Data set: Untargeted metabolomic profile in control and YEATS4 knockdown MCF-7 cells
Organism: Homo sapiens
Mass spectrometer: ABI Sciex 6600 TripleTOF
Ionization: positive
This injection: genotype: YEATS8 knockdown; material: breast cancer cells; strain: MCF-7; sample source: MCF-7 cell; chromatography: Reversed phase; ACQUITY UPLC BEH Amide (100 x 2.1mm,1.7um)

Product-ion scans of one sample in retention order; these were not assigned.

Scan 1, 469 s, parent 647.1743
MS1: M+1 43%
629.1426 4
616.1884 11
598.1848 6
541.1626 6
518.1163 4
487.1449 8
486.1404 4
485.1432 4
389.0461 2
381.9026 2
358.0952 8
357.0906 13
355.0937 2
343.3285 2
341.7679 2
339.0557 2
330.1177 4
308.0866 2
306.0893 4
305.3447 2
303.6820 2
303.0945 2
289.0841 2
235.0287 2
234.0516 2
233.0572 4
232.0606 2
231.0469 2
209.0658 2
184.0801 100
179.0355 2
177.0104 2
172.1750 2
167.9980 2
154.0676 2
86.0996 4

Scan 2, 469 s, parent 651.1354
651.1375 100
649.1129 2
634.1334 2
633.1145 5
576.1190 2
531.0850 2
522.0906 10
485.1154 1
465.0646 1
463.6503 1
434.2460 1
419.0444 1
417.7709 2
393.0285 1
378.0263 4
346.0551 1
344.0450 2
337.9387 1
334.1465 1
328.0272 1
326.0296 1
316.1482 1
312.9031 1
312.0634 2
282.7465 1
279.2364 1
275.9676 1
258.8351 1
253.1821 1
231.1709 1
228.1445 1
213.1004 1
208.1868 1
197.8116 1
197.1263 1
184.0820 3

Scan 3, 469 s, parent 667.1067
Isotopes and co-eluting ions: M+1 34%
667.1028 100
651.1303 24
649.0950 14
631.1041 5
592.0754 9
576.0852 5
568.6078 5
538.0612 11
522.0970 5
435.0312 7
393.9931 9
375.9852 5
362.9838 2
362.0206 14
361.0132 5
360.0019 9
357.1889 2
342.0044 5
318.9681 2
318.0852 2
317.3513 2
317.0334 2
316.0258 2
306.0893 2
299.9976 2
288.0742 19
274.1170 5
231.0512 7
215.8769 2
215.0002 2
184.0743 5
175.9295 2
175.1567 2
145.0558 7
85.0284 5
84.0464 5

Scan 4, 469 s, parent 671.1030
671.1016 100
667.1174 13
653.1006 5
596.0728 11
551.0347 5
542.1799 5
542.0391 13
541.1561 5
467.1400 5
439.0239 5
435.0195 5
417.5067 3
408.6522 3
407.1337 3
397.9923 21
397.3757 3
366.0157 8
322.9563 8
302.0018 5
291.3082 3
290.9773 3
288.0766 5
280.8521 3
274.1077 3
269.9725 3
268.9482 3
258.9391 3
256.9776 3
246.9816 3
236.9761 3
233.8925 3
231.0598 3
210.8598 3
200.0951 3
184.0629 3
176.1588 3

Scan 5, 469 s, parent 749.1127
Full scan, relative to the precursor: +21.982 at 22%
744.1069 9
664.8542 4
651.1339 100
633.1287 4
622.0562 21
604.0458 80
579.6832 4
522.0778 4
519.9573 4
508.0190 27
490.0277 4
247.9632 4
232.0927 4
136.0727 4

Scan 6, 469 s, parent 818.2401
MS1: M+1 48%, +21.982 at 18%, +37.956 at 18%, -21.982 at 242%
818.2496 100
800.2195 6
651.1375 10
643.6105 2
635.1778 8
627.6805 2
620.2558 2
587.9687 2
587.3521 4
584.1684 2
579.1352 2
574.0968 2
569.6605 2
500.3824 4
493.2466 4
427.6642 2
404.4019 2
396.0909 2
394.2247 2
387.7804 2
386.8317 2
385.3764 2
338.7090 2
320.7527 2
311.7408 2
245.0748 2
228.1742 2
206.0611 18
202.9780 2
193.9388 2
186.1068 2
184.0782 21
183.8437 4
177.9803 2
170.0975 2
70.0674 4

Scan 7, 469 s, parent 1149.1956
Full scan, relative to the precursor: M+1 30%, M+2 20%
989.7626 20
946.0989 100
818.2576 69
815.5182 10
815.2092 10
745.1309 31
717.5173 10
712.6506 10
712.2343 10
711.4880 10
699.2382 10
689.2035 10
605.0445 10
595.1296 10
594.0742 10
589.2336 10
583.1193 10
572.8919 10
547.2869 10
542.1046 10
492.7442 10
484.1346 10
472.0431 10
452.1477 10
381.0407 10
376.9013 10
357.0853 10
355.0778 20
350.8375 10
237.8358 10
228.0702 10
206.0550 10
200.2403 10
195.9894 10
184.0839 31
180.1090 10

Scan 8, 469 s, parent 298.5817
289.0751 50
277.9843 50
267.8965 50
262.9259 50
258.1915 50
257.0997 50
253.2944 50
244.9059 50
244.1499 50
243.9457 50
243.7328 100
243.0663 50
241.2991 100
241.0482 50
235.0291 50
227.8966 50
226.9683 50
225.8433 50
219.0543 50
211.0847 100
210.9031 43
209.0621 43
207.9358 43
206.9379 43
206.1946 43
205.2593 43
201.0010 50
184.0747 50
162.0409 50
156.0612 50
136.9317 50
130.0573 100
121.1626 50
85.0311 100
84.0491 100
83.0830 50

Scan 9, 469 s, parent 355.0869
348.0376 25
340.2736 25
282.9337 25
274.0756 25
268.9763 25
266.8922 25
264.8847 25
235.0270 100
229.2139 21
229.0905 21
226.0820 21
225.8750 21
222.1750 21
205.0218 25
203.1627 25
186.0764 50
184.0823 25
179.8095 25
177.0425 100
163.9860 25
163.0461 25
145.0645 25
136.9317 25
136.0664 25
134.0705 25
131.9877 25
131.0496 50
130.0541 25
116.0933 25
106.9980 25
102.0897 25
97.8673 25
93.0265 25
92.0315 25
82.9063 25
70.9833 25

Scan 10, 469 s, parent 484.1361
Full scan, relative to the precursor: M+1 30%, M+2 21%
466.1238 7
433.9745 3
421.1104 5
409.0963 10
363.0755 3
355.0890 100
337.0744 3
308.1068 9
306.0849 3
298.0637 5
288.0819 5
274.1198 3
262.1357 3
235.0291 28
231.0495 57
211.0296 38
209.0133 20
199.0770 14
181.0649 3
179.0528 9
177.0406 45
162.0266 3
145.0712 7
143.0488 3
131.0464 7
130.0541 16
76.0422 3
44.9917 3

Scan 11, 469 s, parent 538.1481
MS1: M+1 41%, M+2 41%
538.1535 50
505.1226 13
465.2049 13
417.0424 13
409.1048 62
355.0837 32
328.9830 6
327.9743 6
326.9799 6
324.9019 6
322.0760 6
312.8639 6
309.6703 6
308.1068 6
288.0748 13
283.0756 13
281.0693 19
265.0494 13
233.0619 6
231.0538 100
223.2425 6
223.0830 13
211.2420 6
211.0194 6
209.0133 6
199.0809 19
185.0388 6
184.0785 6
179.0584 6
177.0350 32
176.1349 13
170.0245 6
158.0584 6
155.0848 6
147.0704 6
145.0628 6

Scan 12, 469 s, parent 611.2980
538.1633 13
475.1053 13
421.1017 13
416.0499 13
356.0934 19
355.0890 13
344.8620 13
332.7997 6
314.0856 6
308.1019 6
306.0824 6
288.8362 6
282.0645 6
281.0481 6
265.0334 6
262.1676 6
245.0708 6
243.0531 13
241.8802 6
235.0313 6
231.0473 32
221.0891 13
211.0337 6
202.9484 6
202.8203 6
202.0185 13
185.0847 6
184.0766 100
181.0706 6
177.0462 6
169.9091 6
163.9518 6
153.0769 6
147.0687 6
90.8998 6
70.0640 13

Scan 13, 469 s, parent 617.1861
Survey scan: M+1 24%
617.1807 69
599.1694 37
542.1547 40
541.1472 11
540.1539 7
524.1294 7
488.1296 100
487.1427 27
486.1413 11
470.1314 11
416.0241 7
413.1083 30
412.1006 11
411.0941 14
359.0832 100
358.0852 50
357.0912 84
356.1067 7
257.0952 7
234.0563 7
233.0469 14
232.0610 7
231.0516 11
213.0269 11
211.0010 7
201.0907 4
199.0829 7
197.1246 4
187.0727 4
184.0785 11
182.0610 4
181.0290 4
179.0358 7
130.0525 11
119.8636 7
50.9809 7

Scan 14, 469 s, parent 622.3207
617.2051 60
599.1625 40
543.2940 40
542.1317 40
508.0168 80
507.7602 100
488.1203 60
451.2465 20
438.2770 40
437.2596 40
362.1870 40
359.0858 80
358.0719 60
357.0806 60
356.1040 20
346.6521 20
344.0769 20
313.1871 20
310.1874 40
307.9095 20
307.3771 20
291.2248 20
289.0727 20
281.1777 20
265.7638 20
260.8177 20
256.1159 20
184.9031 20
184.0823 40
180.0075 20
177.0388 20
169.1003 20
164.8546 20
159.0831 40
136.0631 60
70.0663 40

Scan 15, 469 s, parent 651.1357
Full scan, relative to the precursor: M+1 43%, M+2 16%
651.1387 100
649.1212 1
634.1061 2
633.1192 5
622.3868 1
613.1895 1
588.3685 1
576.0930 3
558.0883 1
548.0937 1
526.1068 1
525.3270 1
522.0947 10
378.0269 2
346.0583 1
344.0430 3
338.9217 1
334.6893 1
330.8848 1
329.0926 1
327.8904 1
317.3193 1
312.0689 1
300.0468 1
295.8211 1
294.0472 1
288.0819 1
287.0309 1
283.3073 1
273.9477 1
271.8605 1
264.2493 1
231.0409 1
228.0812 1
225.1469 1
169.0985 1

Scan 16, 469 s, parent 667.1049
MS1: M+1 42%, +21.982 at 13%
651.1351 100
649.0926 46
633.1334 23
631.0628 15
592.0730 30
574.0507 15
538.0687 38
522.0755 30
435.0232 38
393.9938 30
374.0862 8
372.2943 8
362.0346 15
360.0025 38
359.3522 15
344.0326 15
328.0303 15
318.9511 8
309.3094 8
308.0945 8
306.0874 15
288.0843 23
287.1905 8
283.9369 8
279.2087 8
274.1152 8
256.0529 8
245.7269 15
231.0538 38
195.2173 8
190.9893 8
189.2414 8
187.0458 8
184.0785 15
163.0658 15
112.0691 15

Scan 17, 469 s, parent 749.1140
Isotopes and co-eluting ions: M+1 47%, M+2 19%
667.1004 10
651.1315 100
649.0926 4
522.0883 4

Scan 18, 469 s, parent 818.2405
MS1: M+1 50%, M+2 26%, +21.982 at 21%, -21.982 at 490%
818.2390 100
800.2328 7
709.3205 2
689.2047 5
668.8584 2
667.7176 2
660.4671 2
651.1315 12
648.2657 2
647.3358 2
646.0884 2
635.1718 9
613.3566 2
596.1906 2
589.7909 2
583.3172 2
581.9434 2
570.1312 2
565.6903 2
453.1681 2
438.3771 2
434.3288 2
424.0832 2
347.0264 2
342.3299 2
335.8756 2
325.1959 2
309.1216 2
234.1101 2
206.0635 51
200.1870 2
184.0804 21
167.0869 2
159.0973 2
146.9954 4
136.0845 4

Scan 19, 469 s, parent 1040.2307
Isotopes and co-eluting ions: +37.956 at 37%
1040.2339 23
818.2390 35
794.4034 4
787.4788 4
765.0898 4
717.3568 9
637.9269 4
636.1569 4
635.1647 9
627.4176 4
615.1748 4
614.1609 4
613.1826 100
611.2770 4
595.1786 4
583.3240 4
579.7891 4
561.2035 4
550.1487 4
538.1209 4
534.8593 4
506.2318 4
484.1355 13
401.2350 9
362.3555 4
335.0056 4
318.1359 4
308.9634 4
306.0579 4
233.1477 4
226.9704 4
206.0695 9
203.0885 4
184.0785 9
173.0727 4
163.8115 4

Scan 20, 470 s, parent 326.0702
312.0689 16
300.0541 16
299.0204 16
269.0063 16
266.0823 24
257.0975 16
237.0285 16
231.0538 8
227.0170 8
212.8546 16
211.0827 16
207.0067 8
205.0379 8
202.9804 8
202.0065 8
199.9822 8
199.0849 16
195.1054 8
183.0180 16
181.0687 32
173.0135 8
169.9970 8
169.0656 8
168.0001 16
165.0658 8
154.0574 8
146.9869 16
143.0790 8
140.0076 8
136.0451 8
135.0372 8
131.0448 8
130.0573 16
101.0600 16
84.0504 100
76.0434 32

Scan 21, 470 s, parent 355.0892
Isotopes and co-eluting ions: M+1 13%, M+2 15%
344.8803 33
344.0169 33
326.3246 33
310.2072 67
271.1843 33
268.9994 33
261.9287 33
253.9412 29
252.9880 29
252.2241 33
239.9845 33
239.1319 33
235.0076 33
226.0736 33
223.8329 29
220.8802 33
209.0397 33
205.0077 33
190.8825 67
177.0444 67
166.7928 33
163.0389 33
156.0664 33
155.0865 33
149.0146 33
132.0022 33
131.0529 67
126.0198 33
120.9183 33
91.9951 33
84.9094 33
84.0465 67
76.0385 33
70.0651 100
57.9481 33
45.0559 33

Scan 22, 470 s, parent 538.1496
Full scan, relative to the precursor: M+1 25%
538.1437 83
409.1105 74
407.7926 7
406.1765 7
381.1127 7
357.7130 7
351.6783 7
344.3663 7
343.0376 7
335.8318 7
322.0634 7
308.0920 22
294.7441 7
290.0915 7
288.0724 7
283.0638 14
282.0598 7
281.0646 14
265.0403 22
256.1047 14
249.7727 14
239.1145 7
235.0248 7
233.0361 7
232.0460 7
231.0559 100
227.0636 7
219.0335 7
211.8982 7
211.0215 7
199.0770 14
184.0861 7
163.0282 7
155.0760 7
147.0721 7
44.9917 7

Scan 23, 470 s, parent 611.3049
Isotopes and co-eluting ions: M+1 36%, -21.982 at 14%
550.1421 20
538.1535 40
464.4080 10
464.0537 10
409.1019 20
356.0934 20
355.0784 40
337.1053 20
318.0708 10
303.0486 20
300.3634 10
297.1278 10
290.6974 10
285.0819 10
282.0362 10
281.0575 10
260.1214 10
252.2777 10
248.0765 10
243.0422 10
235.0313 10
231.0516 50
229.9251 10
224.8792 10
222.0703 10
221.0912 10
206.1926 10
199.0730 10
198.0788 10
190.0950 10
184.0804 100
177.0369 20
169.9604 10
147.0772 10
145.9239 10
70.0651 20

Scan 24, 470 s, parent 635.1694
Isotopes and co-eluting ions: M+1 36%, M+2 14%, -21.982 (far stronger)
635.1718 100
617.1562 3
613.1860 27
595.1718 9
538.1535 17
506.1212 20
484.1385 46
466.1298 2
421.1017 2
409.0991 12
377.0685 3
362.0613 4
355.0916 68
288.0748 1
235.0313 2
231.0538 9
211.0317 2
177.0369 2

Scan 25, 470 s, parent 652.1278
635.1683 100
634.1238 7
617.1772 3
577.1155 3
560.1253 3
523.1036 7
522.1140 3
506.1306 23
488.0954 3
379.0277 3
377.0794 3
362.0613 5
170.9695 3

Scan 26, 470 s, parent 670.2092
670.2184 100
652.1503 35
595.1684 43
541.1472 85
540.0591 17
530.7589 17
513.7472 17
484.1385 17
466.1359 17
438.0270 26
437.0275 17
421.1190 17
396.9983 35
396.0077 26
365.0142 17
364.0241 17
355.0996 17
320.9647 17
307.0963 17
266.9450 9
266.0502 17
263.0011 9
256.1069 9
247.8530 9
246.7281 9
238.2959 9
236.0299 9
233.0683 17
231.0580 17
227.0784 9
226.1222 9
210.1567 9
187.0804 9
184.0823 26
177.0537 9
145.9596 17

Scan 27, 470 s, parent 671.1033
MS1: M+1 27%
671.0992 100
653.0838 7
596.1734 5
596.0602 22
542.0401 12
541.1570 5
439.0305 5
438.0329 5
430.1418 2
413.0055 2
405.3952 2
400.3684 2
397.9902 22
396.7855 2
396.0077 2
388.0219 2
380.1229 2
379.9859 7
366.0298 7
364.0214 5
322.9543 7
299.0277 2
294.9661 2
290.9778 2
288.0891 2
274.1198 5
268.9510 2
256.1047 5
233.9209 2
231.0580 5
216.1355 2
208.7939 2
205.7650 2
197.8080 2
190.9271 2
184.0785 2

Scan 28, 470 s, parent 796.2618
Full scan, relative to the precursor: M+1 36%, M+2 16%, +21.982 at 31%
796.2662 3
184.0785 100

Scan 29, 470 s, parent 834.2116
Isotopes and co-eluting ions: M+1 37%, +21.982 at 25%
834.2195 61
796.5002 6
796.2464 6
591.3448 3
590.1732 3
588.8595 3
584.0166 3
577.1290 3
559.3207 3
555.3063 3
539.4224 3
505.0847 3
488.7632 3
476.8929 3
448.5249 3
445.5090 3
443.6511 3
392.7618 3
369.1824 3
362.1817 3
355.0625 3
354.8534 3
260.2075 3
239.0058 3
227.1335 3
225.2017 3
222.0451 14
221.0891 3
209.1291 3
197.7862 3
185.0790 3
184.0804 100
150.0199 3
149.8719 3
140.0891 3
136.0582 6

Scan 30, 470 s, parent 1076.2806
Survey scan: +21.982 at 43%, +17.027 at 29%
1076.2673 7
834.1952 17
833.9354 3
825.4507 3
823.3484 3
816.2222 3
814.5527 3
807.3011 7
796.2266 3
751.1480 3
719.9903 3
664.8047 3
635.1789 3
614.1887 3
613.1860 100
583.3002 3
535.8217 3
484.1509 7
428.7847 3
422.1955 3
397.8024 7
383.9466 7
380.3915 3
368.2865 3
364.1126 3
360.0185 3
333.1459 3
316.1562 3
293.8231 7
282.1660 3
236.2523 3
204.0952 3
184.0861 3
175.8813 3
173.1060 3
167.1069 3

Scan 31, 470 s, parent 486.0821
428.0476 22
368.1157 22
366.9275 11
357.0877 33
356.0766 11
355.0908 11
348.0866 11
337.8144 11
327.3528 11
321.0797 11
309.8254 11
307.8668 11
301.8624 11
290.0548 11
274.0703 100
266.9948 11
266.0679 11
256.0500 33
237.0365 22
235.0242 11
232.0968 11
214.9671 11
213.0284 11
211.0352 11
202.2158 11
197.2307 11
195.1658 11
184.0837 11
180.0221 11
179.0335 11
158.0810 11
136.0726 22
119.0170 22
104.1172 11
97.0305 22
83.0431 11

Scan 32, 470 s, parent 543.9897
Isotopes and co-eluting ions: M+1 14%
543.9938 69
481.7284 16
457.2719 24
443.2623 16
393.7167 16
389.1678 16
357.2577 16
335.7126 16
335.2183 16
329.1631 16
321.7197 24
321.2157 74
315.2066 16
274.0656 16
252.0874 8
244.1756 100
237.0235 8
236.0056 8
226.1618 16
221.9755 8
217.0926 8
213.1761 8
199.0765 16
197.1459 8
189.1076 8
187.0838 8
185.1665 16
184.0780 8
171.1272 8
169.0853 8
166.7960 8
129.1083 16
86.0969 24
84.0837 16
72.0838 40
70.0638 16

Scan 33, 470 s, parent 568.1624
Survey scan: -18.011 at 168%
550.1407 61
544.3250 8
543.9906 8
493.1370 8
475.1133 23
436.7503 8
422.1020 8
421.0978 100
369.4516 8
355.9095 8
346.0758 11
318.0675 8
306.0841 19
288.0740 8
271.0356 11
261.0690 8
252.0762 19
245.0768 11
244.1778 4
243.0482 20
241.1458 4
238.8249 4
238.0372 4
235.0285 11
232.8189 4
231.0532 29
230.2848 4
226.1512 4
211.0842 11
193.0589 8
184.0704 8
177.0402 88
96.1135 8
84.0450 8
72.0814 11
70.0650 8

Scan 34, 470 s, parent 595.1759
595.1703 100
577.1647 17
576.9655 11
538.1489 11
466.1196 28
421.1064 11
405.7140 11
359.8443 11
359.1009 11
342.3473 11
322.0803 11
318.0800 11
301.2230 11
288.0740 36
256.0905 11
249.8232 11
247.1846 11
224.0700 11
223.2525 6
220.8943 6
215.1340 6
212.8131 6
212.1023 6
211.0291 6
208.1076 6
207.0668 6
206.0589 6
204.8101 6
184.0837 17
183.1525 11
181.0663 17
177.0365 11
172.2191 6
170.0589 6
168.1692 11
76.0347 11

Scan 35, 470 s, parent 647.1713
389.0514 3
184.0799 100
86.0995 4
70.0650 3

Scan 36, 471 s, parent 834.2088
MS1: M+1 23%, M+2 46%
834.2053 100
809.3168 5
798.2999 5
705.1552 5
665.1727 5
635.1773 5
613.1532 3
608.9566 3
606.3376 3
603.3721 3
486.9523 5
484.1157 3
460.0016 3
444.0023 3
440.1698 3
437.7965 3
435.3475 3
432.6949 3
431.0360 3
429.0688 3
355.0854 5
352.8987 5
282.0685 5
280.1105 3
276.9863 3
264.9001 3
263.2603 3
262.7179 3
259.0995 3
230.1163 3
227.1096 3
222.0446 19
194.8262 5
184.0799 24
104.1115 5
86.0956 5

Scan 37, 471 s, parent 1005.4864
987.2918 67
986.7620 67
923.9457 67
880.9035 67
834.7818 67
834.4732 67
834.2134 100
723.4884 67
717.7917 33
717.6411 33
717.2195 33
703.8497 33
703.0483 33
651.4706 67
614.2011 67
613.1741 67
497.9047 33
489.0976 33
403.4412 67
351.3929 33
346.2484 33
343.1642 33
338.0547 33
336.9755 33
314.1271 33
311.7430 33
310.1941 33
304.0688 33
302.2361 33
302.1164 33
300.9889 33
298.8495 33
297.9828 33
297.1586 33
116.0143 67
70.0673 67

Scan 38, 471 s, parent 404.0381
386.3313 5
380.1055 5
364.9945 5
362.3091 9
346.7245 5
335.1849 5
334.9559 5
331.8510 5
319.2817 4
314.8948 4
313.0471 4
312.8358 4
311.0858 5
307.1571 4
305.8997 4
305.3199 4
284.9744 5
281.0710 5
277.8734 4
276.7617 4
257.8297 4
257.0427 4
256.2727 4
255.8230 4
254.1287 4
252.9963 4
249.1905 4
185.1282 5
180.1711 5
148.0465 5
138.1725 5
112.0539 100
97.0346 5
95.0295 5
69.1025 5
46.0307 5

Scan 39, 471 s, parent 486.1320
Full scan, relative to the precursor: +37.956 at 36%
446.2557 17
428.0680 35
368.1049 17
357.0797 44
355.0828 9
354.0137 9
320.8959 9
293.0688 17
274.0610 81
265.0694 17
260.0346 9
239.1074 9
237.0257 17
235.0113 17
233.0420 17
232.0583 9
231.0553 17
228.9878 9
226.8767 9
213.0243 17
210.9801 9
199.0765 17
187.1876 9
184.0837 9
179.0392 9
177.0346 17
165.0997 9
161.9994 9
155.9607 9
146.0628 17
141.0151 9
138.0618 9
136.0644 100
120.9706 17
119.0185 17
112.0525 17

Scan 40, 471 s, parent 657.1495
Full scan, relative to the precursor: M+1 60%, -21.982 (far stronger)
657.1432 100
639.1362 31
545.1417 8
540.0284 8
538.1423 16
528.1124 16
525.2032 8
518.4967 8
516.9938 8
502.7236 8
492.0422 16
491.2881 8
484.1250 16
476.2198 8
438.9647 16
431.9556 8
430.0708 8
423.1941 8
403.8309 8
386.9088 8
384.0310 8
381.7732 8
352.0703 8
310.1371 8
292.1241 8
274.8223 8
274.0750 8
256.0793 8
253.7345 8
247.7816 8
236.0423 8
195.0872 8
188.9936 8
186.0855 8
184.0780 8
132.1617 8
